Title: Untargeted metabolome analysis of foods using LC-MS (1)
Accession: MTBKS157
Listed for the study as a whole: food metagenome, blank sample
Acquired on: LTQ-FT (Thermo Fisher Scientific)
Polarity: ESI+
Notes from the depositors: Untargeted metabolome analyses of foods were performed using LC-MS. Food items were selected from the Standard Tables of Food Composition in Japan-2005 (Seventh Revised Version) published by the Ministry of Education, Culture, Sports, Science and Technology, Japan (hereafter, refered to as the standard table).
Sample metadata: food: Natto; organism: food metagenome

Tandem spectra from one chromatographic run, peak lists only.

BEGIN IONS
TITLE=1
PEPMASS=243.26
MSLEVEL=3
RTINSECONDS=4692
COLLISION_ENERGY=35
109.107 20
131.032 100
145.013 42
147.287 19
159.181 16
161.188 52
173.310 46
174.946 14
187.543 29
215.024 47
END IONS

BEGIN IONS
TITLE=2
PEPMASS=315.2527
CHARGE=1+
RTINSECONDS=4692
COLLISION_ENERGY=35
169.025 2
187.061 4
279.256 44
297.166 100
END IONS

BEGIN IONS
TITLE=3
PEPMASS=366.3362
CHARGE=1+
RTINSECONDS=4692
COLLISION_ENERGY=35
307.297 100
348.293 1
END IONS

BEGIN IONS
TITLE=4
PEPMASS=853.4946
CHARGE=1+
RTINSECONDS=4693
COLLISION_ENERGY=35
444.272 51
707.177 45
714.711 43
732.750 53
771.968 41
789.623 40
807.025 68
809.283 58
832.782 37
835.601 100
END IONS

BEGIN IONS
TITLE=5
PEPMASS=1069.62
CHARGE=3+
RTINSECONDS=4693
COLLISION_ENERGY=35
1328.618 11
1868.661 13
1883.259 18
1946.091 83
1965.901 14
1983.613 13
1984.935 100
1990.195 24
1990.796 19
1999.720 47
END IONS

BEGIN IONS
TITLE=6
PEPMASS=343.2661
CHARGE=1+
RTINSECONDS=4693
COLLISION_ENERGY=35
307.315 2
325.317 100
333.707 1
END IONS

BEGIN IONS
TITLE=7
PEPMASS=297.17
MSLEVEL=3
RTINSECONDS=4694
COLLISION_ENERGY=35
163.022 1
243.320 1
261.240 6
279.195 100
END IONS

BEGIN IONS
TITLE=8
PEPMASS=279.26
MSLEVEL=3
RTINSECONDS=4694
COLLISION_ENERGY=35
109.029 12
144.957 10
146.922 15
163.281 12
165.096 32
177.141 19
209.069 18
233.353 13
243.190 47
261.250 100
END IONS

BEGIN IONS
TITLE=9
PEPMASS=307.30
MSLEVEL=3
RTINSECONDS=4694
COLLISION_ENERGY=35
94.925 87
109.053 100
151.111 57
163.092 65
173.104 64
177.197 70
187.250 91
223.240 64
237.196 84
289.366 58
END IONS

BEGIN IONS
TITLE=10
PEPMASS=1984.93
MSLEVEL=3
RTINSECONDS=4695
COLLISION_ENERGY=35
1789.843 15
1904.904 100
1919.760 10
1959.606 11
1964.066 57
1965.971 16
1969.238 35
1969.979 14
1974.475 30
1977.537 8
END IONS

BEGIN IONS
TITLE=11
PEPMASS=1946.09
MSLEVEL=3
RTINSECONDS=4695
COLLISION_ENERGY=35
1834.550 24
1855.777 100
1863.323 14
1873.954 30
1884.069 26
1899.040 46
1931.682 48
1932.845 15
1941.020 42
1943.622 19
END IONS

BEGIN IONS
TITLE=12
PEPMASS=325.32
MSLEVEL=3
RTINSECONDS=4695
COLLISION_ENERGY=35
109.058 5
155.085 5
159.186 4
183.159 4
197.073 9
225.189 9
243.051 5
247.232 23
296.902 7
307.329 100
END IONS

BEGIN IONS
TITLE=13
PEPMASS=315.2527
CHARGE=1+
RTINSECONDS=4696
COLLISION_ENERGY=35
156.098 2
169.073 2
187.045 5
279.271 42
297.158 100
END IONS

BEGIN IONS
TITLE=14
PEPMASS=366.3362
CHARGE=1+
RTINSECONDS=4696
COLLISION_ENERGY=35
307.288 100
348.222 2
END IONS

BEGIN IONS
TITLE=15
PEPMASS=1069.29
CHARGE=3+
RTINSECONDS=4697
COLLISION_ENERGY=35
1926.924 44
1931.079 53
1933.076 30
1957.607 17
1963.311 13
1979.076 10
1982.997 100
1995.433 22
1996.726 9
1999.141 16
END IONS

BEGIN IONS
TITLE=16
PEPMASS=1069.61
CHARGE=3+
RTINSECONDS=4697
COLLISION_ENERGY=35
1328.437 16
1882.765 19
1937.322 20
1968.038 36
1975.166 51
1976.520 29
1992.935 31
1994.241 14
1995.495 18
1999.036 100
END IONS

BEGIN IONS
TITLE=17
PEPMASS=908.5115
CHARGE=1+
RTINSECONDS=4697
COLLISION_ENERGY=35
498.476 24
582.190 26
638.551 64
676.292 38
678.606 38
737.353 30
748.731 31
779.652 19
818.814 50
892.371 100
END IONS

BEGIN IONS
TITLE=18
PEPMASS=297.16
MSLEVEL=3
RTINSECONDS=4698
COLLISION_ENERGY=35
163.138 1
223.083 1
261.328 6
279.278 100
END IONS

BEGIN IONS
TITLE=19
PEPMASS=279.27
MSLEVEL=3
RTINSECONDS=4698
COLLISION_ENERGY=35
95.153 6
113.106 13
119.106 6
151.171 17
165.375 6
181.291 7
195.222 7
223.281 15
233.347 8
261.326 100
END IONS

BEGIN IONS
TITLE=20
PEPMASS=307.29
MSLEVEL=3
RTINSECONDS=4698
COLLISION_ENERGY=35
94.942 100
109.066 89
135.114 48
137.114 71
165.175 50
173.130 72
187.225 91
191.309 56
223.107 56
289.362 83
END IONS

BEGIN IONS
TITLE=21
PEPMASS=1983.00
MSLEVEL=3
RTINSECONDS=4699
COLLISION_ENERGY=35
1775.309 15
1878.894 13
1921.990 54
1932.872 73
1947.897 18
1957.073 100
1959.957 21
1971.033 79
1972.596 34
1977.496 17
END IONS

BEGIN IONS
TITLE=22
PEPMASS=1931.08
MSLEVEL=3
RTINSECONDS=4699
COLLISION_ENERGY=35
1832.451 39
1852.948 35
1854.417 63
1874.911 30
1875.756 46
1876.511 100
1893.445 37
1895.503 22
1914.398 66
1925.239 34
END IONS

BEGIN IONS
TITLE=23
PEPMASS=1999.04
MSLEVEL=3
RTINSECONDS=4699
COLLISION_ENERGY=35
1934.076 97
1935.450 24
1964.917 39
1966.208 7
1967.365 11
1976.955 8
1977.897 100
1990.635 33
1992.732 92
1995.932 48
END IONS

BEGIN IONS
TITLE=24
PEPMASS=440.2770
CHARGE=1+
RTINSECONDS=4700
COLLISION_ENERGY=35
299.367 40
379.251 3
399.120 1
422.194 100
END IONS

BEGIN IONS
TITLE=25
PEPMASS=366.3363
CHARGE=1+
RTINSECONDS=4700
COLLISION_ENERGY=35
307.292 100
END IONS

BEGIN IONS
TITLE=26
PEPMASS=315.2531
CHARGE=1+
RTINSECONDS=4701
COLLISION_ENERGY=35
156.098 5
169.055 3
186.928 5
269.115 2
279.259 38
297.168 100
END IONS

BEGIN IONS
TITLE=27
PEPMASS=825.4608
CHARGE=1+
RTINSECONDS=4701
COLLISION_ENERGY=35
423.417 100
451.395 22
581.294 71
599.464 19
644.913 43
662.520 15
697.497 38
781.686 20
789.073 23
807.763 29
END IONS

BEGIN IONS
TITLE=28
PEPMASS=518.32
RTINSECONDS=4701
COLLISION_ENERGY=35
183.988 63
387.307 1
448.224 1
452.849 1
458.285 1
500.375 100
501.275 1
506.896 1
509.282 1
END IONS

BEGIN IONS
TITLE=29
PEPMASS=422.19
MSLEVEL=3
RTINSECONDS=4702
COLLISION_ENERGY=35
268.469 20
270.102 8
364.015 10
378.688 23
379.302 100
404.274 19
END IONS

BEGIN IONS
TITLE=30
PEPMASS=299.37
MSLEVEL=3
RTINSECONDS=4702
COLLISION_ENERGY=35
94.987 98
109.543 19
123.091 55
137.181 63
148.948 18
154.935 17
185.131 13
223.163 13
228.268 49
243.092 100
END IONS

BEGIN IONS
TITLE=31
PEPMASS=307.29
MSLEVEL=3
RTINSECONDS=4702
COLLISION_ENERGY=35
94.969 83
109.023 100
123.067 72
131.124 55
137.090 77
151.067 68
159.032 55
162.904 73
172.994 65
289.294 54
END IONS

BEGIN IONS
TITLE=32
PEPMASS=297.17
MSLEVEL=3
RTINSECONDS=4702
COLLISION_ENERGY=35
156.853 2
163.162 2
181.392 3
243.271 1
261.371 6
269.326 5
279.298 100
END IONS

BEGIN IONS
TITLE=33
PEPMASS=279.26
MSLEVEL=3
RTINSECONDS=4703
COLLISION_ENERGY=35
109.047 28
113.056 28
149.053 9
151.077 10
163.104 15
173.319 12
181.024 10
191.118 15
243.232 46
261.232 100
END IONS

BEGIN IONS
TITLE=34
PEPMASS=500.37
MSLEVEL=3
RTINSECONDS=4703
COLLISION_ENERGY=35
145.124 1
162.963 1
166.138 2
180.978 2
369.653 1
441.327 100
454.384 2
483.670 4
END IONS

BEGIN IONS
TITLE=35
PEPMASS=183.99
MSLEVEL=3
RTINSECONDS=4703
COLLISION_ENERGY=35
59.954 27
71.134 3
84.583 3
85.985 100
94.333 5
124.918 14
166.077 11
END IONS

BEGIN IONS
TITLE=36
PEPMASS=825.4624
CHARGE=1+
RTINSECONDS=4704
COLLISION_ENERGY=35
405.369 6
423.366 52
451.344 5
469.103 15
581.331 100
599.328 17
627.243 12
644.832 27
758.205 6
806.652 6
END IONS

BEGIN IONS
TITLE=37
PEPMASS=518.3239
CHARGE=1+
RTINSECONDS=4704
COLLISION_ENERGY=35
183.995 72
500.447 100
509.796 1
END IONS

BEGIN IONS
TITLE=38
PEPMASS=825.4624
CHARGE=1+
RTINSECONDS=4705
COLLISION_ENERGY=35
423.421 50
424.348 25
469.497 21
581.310 100
582.331 86
599.484 16
628.349 12
646.116 33
716.548 11
808.506 13
END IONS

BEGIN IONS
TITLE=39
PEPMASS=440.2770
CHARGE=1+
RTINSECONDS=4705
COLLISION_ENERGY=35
299.259 43
307.303 2
378.690 1
379.312 3
391.318 1
411.491 2
422.270 100
423.447 1
431.311 1
END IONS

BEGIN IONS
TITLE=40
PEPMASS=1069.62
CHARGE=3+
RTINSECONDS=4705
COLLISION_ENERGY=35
1201.940 16
1328.282 33
1329.093 19
1828.046 13
1905.795 100
1952.597 66
1956.639 33
1968.345 14
1973.758 19
1975.808 17
END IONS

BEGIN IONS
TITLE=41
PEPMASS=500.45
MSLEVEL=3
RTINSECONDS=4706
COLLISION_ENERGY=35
166.065 2
173.014 1
186.929 1
247.428 3
251.971 2
305.359 3
317.165 4
371.241 1
441.388 100
482.223 1
END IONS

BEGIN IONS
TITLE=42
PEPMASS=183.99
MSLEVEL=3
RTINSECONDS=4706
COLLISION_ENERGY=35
60.062 5
85.968 100
124.930 13
140.597 1
END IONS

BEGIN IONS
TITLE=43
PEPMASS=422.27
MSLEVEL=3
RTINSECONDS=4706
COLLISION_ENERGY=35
176.950 2
223.308 2
268.190 4
292.061 2
308.310 7
309.367 2
379.142 100
386.430 7
404.508 3
407.270 3
END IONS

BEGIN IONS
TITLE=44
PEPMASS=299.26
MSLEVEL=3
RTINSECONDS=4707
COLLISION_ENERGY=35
87.267 21
94.882 7
97.031 45
122.897 39
124.594 20
151.127 13
161.042 11
243.298 100
269.968 20
END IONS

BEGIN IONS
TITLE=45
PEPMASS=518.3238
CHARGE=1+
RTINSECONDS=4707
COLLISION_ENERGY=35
184.014 75
500.490 100
509.297 2
END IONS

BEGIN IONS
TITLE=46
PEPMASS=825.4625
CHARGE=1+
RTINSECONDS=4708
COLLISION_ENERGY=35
405.426 12
423.278 55
469.389 12
581.363 100
599.372 16
627.391 15
644.749 10
645.399 8
697.670 8
806.529 14
END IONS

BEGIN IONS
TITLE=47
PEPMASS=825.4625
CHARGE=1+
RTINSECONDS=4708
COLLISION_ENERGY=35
405.366 11
423.444 73
424.388 15
469.228 21
581.352 100
582.498 32
599.268 14
627.277 12
645.070 13
807.447 8
END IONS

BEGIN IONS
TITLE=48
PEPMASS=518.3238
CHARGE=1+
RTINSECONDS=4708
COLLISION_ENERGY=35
184.083 100
185.023 11
426.225 1
459.878 2
500.425 84
501.402 88
509.845 2
END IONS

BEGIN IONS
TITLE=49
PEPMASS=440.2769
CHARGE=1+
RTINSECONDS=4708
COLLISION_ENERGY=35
299.330 39
422.210 100
423.440 2
431.413 1
END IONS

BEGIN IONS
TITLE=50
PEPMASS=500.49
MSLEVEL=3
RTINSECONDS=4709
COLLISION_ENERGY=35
169.133 1
181.098 1
213.232 2
441.362 100
END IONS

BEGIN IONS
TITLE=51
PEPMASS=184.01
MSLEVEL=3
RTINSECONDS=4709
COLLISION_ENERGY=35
59.998 3
71.002 5
83.829 1
86.003 100
124.939 42
165.940 19
END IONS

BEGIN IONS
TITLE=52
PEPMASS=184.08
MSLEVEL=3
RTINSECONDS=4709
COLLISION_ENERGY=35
59.879 11
70.941 2
85.923 100
104.052 1
124.952 53
166.024 12
END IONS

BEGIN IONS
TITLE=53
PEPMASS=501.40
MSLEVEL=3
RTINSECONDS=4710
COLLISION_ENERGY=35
157.138 3
163.155 1
183.060 4
217.302 1
243.930 2
383.935 2
441.338 13
442.350 100
457.878 3
483.740 3
END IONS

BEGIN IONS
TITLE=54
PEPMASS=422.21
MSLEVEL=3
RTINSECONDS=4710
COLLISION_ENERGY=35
248.226 2
266.798 6
268.107 11
283.421 2
299.231 6
321.227 1
324.637 7
349.583 3
379.265 100
404.407 6
END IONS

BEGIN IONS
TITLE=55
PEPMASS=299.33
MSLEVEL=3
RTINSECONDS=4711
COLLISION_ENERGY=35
94.908 79
109.026 36
110.840 24
136.949 100
140.795 12
150.786 51
163.290 11
201.105 18
243.306 99
283.766 22
END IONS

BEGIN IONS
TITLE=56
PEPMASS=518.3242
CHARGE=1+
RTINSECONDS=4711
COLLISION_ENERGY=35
184.026 100
185.055 13
495.012 1
500.409 68
501.411 99
END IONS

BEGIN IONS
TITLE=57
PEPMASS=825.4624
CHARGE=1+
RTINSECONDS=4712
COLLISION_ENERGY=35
405.342 13
423.397 60
424.442 40
469.142 12
470.218 23
581.386 100
582.394 51
599.538 16
627.353 11
628.614 13
END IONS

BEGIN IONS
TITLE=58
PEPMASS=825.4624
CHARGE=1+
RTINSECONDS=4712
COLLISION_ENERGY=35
423.384 41
424.467 49
469.380 17
470.403 23
581.401 30
582.354 100
583.346 32
600.509 15
628.375 15
646.029 25
END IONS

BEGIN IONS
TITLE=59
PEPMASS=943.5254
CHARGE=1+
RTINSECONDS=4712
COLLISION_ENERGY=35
597.501 67
692.855 100
696.464 57
812.629 67
813.668 57
826.532 77
847.354 91
869.026 97
899.389 63
907.348 74
END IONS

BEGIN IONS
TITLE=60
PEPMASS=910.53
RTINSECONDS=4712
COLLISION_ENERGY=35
488.136 34
596.257 36
782.227 29
810.310 48
827.753 40
833.292 28
861.504 100
863.362 31
878.504 39
892.448 81
END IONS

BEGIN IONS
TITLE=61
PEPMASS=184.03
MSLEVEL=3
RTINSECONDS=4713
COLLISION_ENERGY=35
59.962 4
85.917 100
124.893 43
166.089 2
END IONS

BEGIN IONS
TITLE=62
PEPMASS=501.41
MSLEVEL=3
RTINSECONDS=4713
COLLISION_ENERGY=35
162.961 1
191.943 2
219.438 2
262.476 3
318.407 2
413.400 2
441.352 16
442.400 100
END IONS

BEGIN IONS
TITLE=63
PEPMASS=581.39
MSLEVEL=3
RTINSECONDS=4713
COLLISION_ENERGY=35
219.281 72
225.446 100
227.578 40
255.464 78
285.373 75
335.167 59
351.439 50
361.685 48
379.285 47
419.221 70
END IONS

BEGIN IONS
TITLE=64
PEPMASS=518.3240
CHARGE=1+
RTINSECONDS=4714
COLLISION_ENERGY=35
184.065 81
185.108 8
500.383 100
501.461 59
END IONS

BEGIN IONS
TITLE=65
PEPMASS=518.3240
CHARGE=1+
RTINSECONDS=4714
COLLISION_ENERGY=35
177.120 2
184.003 66
185.056 28
186.134 30
294.969 2
342.181 2
459.740 2
500.795 18
501.454 72
502.548 100
END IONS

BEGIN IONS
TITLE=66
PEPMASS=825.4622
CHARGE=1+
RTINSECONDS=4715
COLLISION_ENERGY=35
243.842 51
367.815 36
423.194 61
583.061 48
600.542 54
668.707 51
687.750 86
767.868 39
776.107 100
809.492 38
END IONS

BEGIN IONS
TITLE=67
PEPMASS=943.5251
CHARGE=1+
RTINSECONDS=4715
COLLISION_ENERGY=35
287.844 51
368.682 49
471.527 100
521.481 62
600.419 84
605.602 86
625.211 35
763.070 74
816.451 37
925.705 66
END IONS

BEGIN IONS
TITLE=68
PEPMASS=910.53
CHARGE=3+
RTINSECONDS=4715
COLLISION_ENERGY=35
880.587 6
1263.350 10
1866.403 10
1917.012 5
1921.543 100
1958.878 5
1978.085 32
1987.904 38
1994.221 30
1996.635 36
END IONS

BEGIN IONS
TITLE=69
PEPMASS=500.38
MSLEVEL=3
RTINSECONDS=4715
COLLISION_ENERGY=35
162.838 3
181.138 2
305.244 2
317.313 1
441.295 100
442.379 9
END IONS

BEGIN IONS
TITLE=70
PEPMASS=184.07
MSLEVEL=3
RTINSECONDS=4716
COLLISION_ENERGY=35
59.992 6
71.124 1
85.938 100
124.984 39
165.851 13
END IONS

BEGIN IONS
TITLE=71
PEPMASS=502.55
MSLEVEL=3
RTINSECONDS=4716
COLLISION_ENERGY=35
182.822 3
224.225 14
294.276 5
431.743 5
438.413 3
442.225 24
443.298 100
END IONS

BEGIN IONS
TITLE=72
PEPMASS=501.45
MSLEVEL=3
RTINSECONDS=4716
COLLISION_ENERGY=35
162.862 6
164.837 2
176.335 3
181.008 4
189.074 3
219.319 2
412.448 4
442.324 40
443.340 100
458.359 6
END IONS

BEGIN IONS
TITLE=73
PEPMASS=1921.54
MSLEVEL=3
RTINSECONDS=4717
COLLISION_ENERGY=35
917.768 4
1240.472 5
1757.272 6
1807.037 6
1852.244 5
1882.129 4
1900.204 12
1906.455 5
1918.357 100
1919.311 46
END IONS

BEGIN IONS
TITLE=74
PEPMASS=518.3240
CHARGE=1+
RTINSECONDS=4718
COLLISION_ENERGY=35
183.990 59
185.016 24
186.039 13
411.820 1
461.173 1
500.426 4
501.672 24
502.418 100
503.392 2
END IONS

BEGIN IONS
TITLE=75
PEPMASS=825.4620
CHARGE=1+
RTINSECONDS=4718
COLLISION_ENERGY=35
424.469 67
425.372 71
471.552 26
582.569 99
583.475 100
628.189 53
663.296 27
666.659 35
716.680 26
783.501 45
END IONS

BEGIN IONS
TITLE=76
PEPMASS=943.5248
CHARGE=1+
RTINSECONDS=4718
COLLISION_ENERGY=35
501.571 27
534.278 27
547.488 29
656.093 32
784.864 42
797.178 47
811.779 26
899.555 100
924.907 25
928.488 37
END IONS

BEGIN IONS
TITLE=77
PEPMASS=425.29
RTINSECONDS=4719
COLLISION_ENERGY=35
261.318 11
263.150 14
279.131 6
323.388 9
326.351 6
341.396 21
359.320 100
371.354 11
389.396 16
407.322 29
END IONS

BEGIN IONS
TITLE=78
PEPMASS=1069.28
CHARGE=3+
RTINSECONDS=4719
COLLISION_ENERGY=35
1328.301 5
1825.671 6
1900.353 10
1937.144 4
1957.431 7
1958.827 100
1965.216 6
1967.418 63
1984.217 62
1998.765 7
END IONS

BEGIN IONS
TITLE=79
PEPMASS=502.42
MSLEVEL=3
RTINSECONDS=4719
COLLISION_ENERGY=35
147.086 4
156.937 5
162.844 2
165.193 6
180.918 8
282.314 3
442.398 31
443.306 100
461.360 2
484.471 3
END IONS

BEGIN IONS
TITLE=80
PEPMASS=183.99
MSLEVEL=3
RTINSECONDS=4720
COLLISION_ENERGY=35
85.970 100
104.220 6
124.986 32
166.079 14
END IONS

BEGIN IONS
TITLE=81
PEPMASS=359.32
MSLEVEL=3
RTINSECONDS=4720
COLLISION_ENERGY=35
243.264 13
253.174 10
269.337 7
277.369 12
289.301 13
295.425 21
313.573 14
323.273 20
331.322 90
341.376 100
END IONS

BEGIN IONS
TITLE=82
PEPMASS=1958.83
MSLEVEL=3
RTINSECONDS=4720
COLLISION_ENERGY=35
1837.754 6
1855.509 15
1883.798 5
1890.139 9
1907.053 100
1913.140 8
1925.248 32
1940.200 26
1946.946 4
1956.610 7
END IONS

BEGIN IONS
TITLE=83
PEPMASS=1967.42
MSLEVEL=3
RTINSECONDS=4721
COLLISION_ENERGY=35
1869.949 33
1872.021 11
1923.083 27
1925.855 13
1937.175 17
1941.680 17
1944.519 100
1950.146 15
1959.887 16
1965.595 30
END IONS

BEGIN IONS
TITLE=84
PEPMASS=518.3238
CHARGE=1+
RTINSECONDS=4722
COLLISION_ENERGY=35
184.016 50
185.071 26
186.114 16
389.372 2
411.267 1
414.814 1
424.101 1
500.503 3
501.365 8
502.430 100
END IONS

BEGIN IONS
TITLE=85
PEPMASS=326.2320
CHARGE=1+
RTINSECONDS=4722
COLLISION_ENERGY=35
101.962 7
120.030 55
189.156 35
207.211 30
242.224 15
270.205 14
280.243 18
290.295 7
308.209 100
309.287 75
END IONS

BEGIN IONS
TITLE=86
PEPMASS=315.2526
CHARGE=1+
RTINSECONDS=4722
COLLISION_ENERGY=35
156.136 3
183.044 6
185.076 2
279.277 26
297.201 100
306.024 1
END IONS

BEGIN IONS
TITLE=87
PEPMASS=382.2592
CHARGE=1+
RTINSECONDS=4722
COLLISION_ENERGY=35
120.019 6
258.107 7
263.301 4
277.251 8
298.246 4
336.298 7
346.302 4
352.665 1
364.365 100
365.107 2
END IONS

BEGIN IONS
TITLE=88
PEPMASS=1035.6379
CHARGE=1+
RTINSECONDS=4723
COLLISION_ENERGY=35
500.446 31
518.293 100
701.282 14
854.745 6
863.288 7
931.690 8
941.854 4
945.124 8
965.303 6
979.889 10
END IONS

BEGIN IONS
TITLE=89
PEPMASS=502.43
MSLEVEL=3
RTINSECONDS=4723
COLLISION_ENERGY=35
150.151 4
163.221 2
182.011 3
205.194 3
243.275 2
306.400 5
415.547 3
442.392 14
443.422 100
484.470 4
END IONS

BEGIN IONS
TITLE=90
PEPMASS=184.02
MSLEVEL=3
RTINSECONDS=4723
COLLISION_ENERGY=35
60.010 13
86.008 100
124.926 23
165.952 11
END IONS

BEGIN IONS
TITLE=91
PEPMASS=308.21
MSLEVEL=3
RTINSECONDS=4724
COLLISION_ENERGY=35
107.059 5
119.190 7
147.140 28
152.170 5
252.328 15
262.311 70
264.340 40
280.266 36
290.314 100
END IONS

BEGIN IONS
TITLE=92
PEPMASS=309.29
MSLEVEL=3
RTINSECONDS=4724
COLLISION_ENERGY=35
134.993 100
160.889 80
179.141 44
198.899 86
END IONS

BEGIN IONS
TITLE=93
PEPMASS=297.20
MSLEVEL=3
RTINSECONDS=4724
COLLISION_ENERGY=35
185.136 1
209.303 1
237.242 1
243.276 5
261.132 8
261.759 1
269.240 1
279.206 100
END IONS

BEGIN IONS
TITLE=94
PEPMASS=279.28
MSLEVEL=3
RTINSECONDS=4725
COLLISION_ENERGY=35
110.296 14
113.322 13
133.102 9
137.053 30
147.092 8
164.927 17
179.040 10
195.259 20
243.204 71
261.393 100
END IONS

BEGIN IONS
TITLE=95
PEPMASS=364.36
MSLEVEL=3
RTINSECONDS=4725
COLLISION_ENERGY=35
194.076 100
212.104 68
240.117 62
259.255 11
277.276 46
300.294 19
318.344 60
320.247 24
336.182 57
346.370 54
END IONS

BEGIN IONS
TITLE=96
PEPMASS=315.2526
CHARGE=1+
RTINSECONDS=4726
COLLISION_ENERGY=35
155.973 3
182.979 1
184.980 2
201.110 1
269.303 1
279.246 17
297.227 100
END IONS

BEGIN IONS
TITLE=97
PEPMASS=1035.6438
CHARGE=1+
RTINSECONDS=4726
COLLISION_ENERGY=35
500.420 38
518.346 100
532.396 5
589.534 3
701.426 18
787.085 4
807.403 3
991.129 3
1011.986 8
1017.664 6
END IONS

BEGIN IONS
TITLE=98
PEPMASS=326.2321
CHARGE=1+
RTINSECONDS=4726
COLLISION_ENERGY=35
119.958 60
185.995 12
189.209 35
207.187 39
242.026 9
251.105 8
269.186 16
280.282 25
290.289 12
308.284 100
END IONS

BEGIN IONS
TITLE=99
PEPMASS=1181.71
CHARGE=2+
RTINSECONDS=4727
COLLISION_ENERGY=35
558.138 47
671.234 98
770.320 89
883.298 56
954.342 50
1407.769 55
1478.889 64
1938.198 93
1979.814 71
1987.782 100
END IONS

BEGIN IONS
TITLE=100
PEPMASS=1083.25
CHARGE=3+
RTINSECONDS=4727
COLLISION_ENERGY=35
1898.976 18
1908.564 14
1921.805 29
1941.572 46
1963.521 16
1965.156 51
1974.019 78
1989.287 36
1991.036 12
1992.732 100
END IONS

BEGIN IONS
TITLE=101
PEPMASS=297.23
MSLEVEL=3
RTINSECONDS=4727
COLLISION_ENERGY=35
134.929 1
144.971 1
164.941 1
243.292 4
261.307 5
279.294 100
END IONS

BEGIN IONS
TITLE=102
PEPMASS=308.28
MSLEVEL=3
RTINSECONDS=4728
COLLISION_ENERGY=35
138.020 8
149.024 10
156.053 17
189.233 18
244.328 19
252.285 18
262.295 100
264.177 89
280.384 94
290.278 79
END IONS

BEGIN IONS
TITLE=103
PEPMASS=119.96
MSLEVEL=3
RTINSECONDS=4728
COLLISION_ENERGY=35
74.112 47
102.062 100
END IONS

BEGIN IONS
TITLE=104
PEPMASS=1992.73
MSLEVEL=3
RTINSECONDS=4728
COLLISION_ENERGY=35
1875.022 40
1906.041 96
1918.071 32
1933.005 41
1951.854 31
1965.128 39
1966.268 52
1978.362 54
1979.236 53
1984.195 100
END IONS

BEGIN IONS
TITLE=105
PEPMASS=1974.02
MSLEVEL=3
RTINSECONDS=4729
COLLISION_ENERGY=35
1868.293 11
1892.117 100
1933.678 36
1954.576 15
1957.442 9
1965.470 20
1966.719 11
1967.691 11
1969.028 61
1970.246 19
END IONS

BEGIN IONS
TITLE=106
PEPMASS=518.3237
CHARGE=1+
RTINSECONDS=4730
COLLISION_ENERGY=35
184.053 72
500.401 100
END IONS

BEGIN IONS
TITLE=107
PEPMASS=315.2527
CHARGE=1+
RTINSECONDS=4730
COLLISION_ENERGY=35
147.049 1
156.151 4
183.014 2
185.096 3
200.901 1
279.266 20
297.258 100
END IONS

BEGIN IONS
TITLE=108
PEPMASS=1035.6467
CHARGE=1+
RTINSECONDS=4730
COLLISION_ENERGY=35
500.481 31
518.352 100
532.195 5
642.393 2
701.490 19
890.155 3
940.628 2
976.459 4
1017.869 2
1019.047 2
END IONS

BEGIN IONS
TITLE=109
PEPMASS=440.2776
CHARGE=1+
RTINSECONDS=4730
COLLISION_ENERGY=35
299.350 37
324.372 1
369.369 1
379.254 2
384.204 2
404.693 2
412.404 1
419.811 1
422.195 100
423.144 2
END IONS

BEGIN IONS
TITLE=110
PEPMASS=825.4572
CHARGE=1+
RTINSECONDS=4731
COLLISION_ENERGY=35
423.413 31
581.231 100
598.227 22
645.091 21
649.208 17
693.520 17
697.420 75
806.553 23
807.755 19
813.116 17
END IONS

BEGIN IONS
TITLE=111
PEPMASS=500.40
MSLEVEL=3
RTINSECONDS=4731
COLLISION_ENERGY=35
163.007 2
184.146 1
281.501 3
441.396 100
END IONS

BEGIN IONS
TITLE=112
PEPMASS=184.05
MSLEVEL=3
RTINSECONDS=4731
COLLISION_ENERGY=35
59.962 8
70.981 1
85.937 100
124.905 38
165.988 8
END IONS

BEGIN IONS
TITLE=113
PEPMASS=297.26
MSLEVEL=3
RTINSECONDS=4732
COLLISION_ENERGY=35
137.133 1
191.001 1
223.149 1
261.173 10
279.322 100
END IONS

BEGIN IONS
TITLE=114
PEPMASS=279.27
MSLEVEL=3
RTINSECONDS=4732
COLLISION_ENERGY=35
134.920 8
136.794 10
151.047 20
162.864 11
165.257 16
166.964 14
178.927 10
181.086 11
195.381 13
261.256 100
END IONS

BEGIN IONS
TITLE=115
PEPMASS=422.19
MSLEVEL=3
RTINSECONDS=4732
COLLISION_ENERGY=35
268.092 7
269.132 6
299.643 8
317.623 5
325.224 17
377.446 4
379.234 100
394.139 11
403.753 18
404.525 2
END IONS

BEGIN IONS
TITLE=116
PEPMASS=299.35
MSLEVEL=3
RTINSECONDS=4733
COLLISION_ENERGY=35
94.897 25
96.995 27
111.119 13
123.034 36
124.793 14
165.143 8
207.167 19
241.292 10
243.223 100
END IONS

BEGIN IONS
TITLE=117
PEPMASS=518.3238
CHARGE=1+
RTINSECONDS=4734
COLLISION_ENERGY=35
184.015 76
500.405 100
END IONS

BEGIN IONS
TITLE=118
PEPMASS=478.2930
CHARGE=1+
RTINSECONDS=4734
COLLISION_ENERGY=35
337.376 100
460.288 9
END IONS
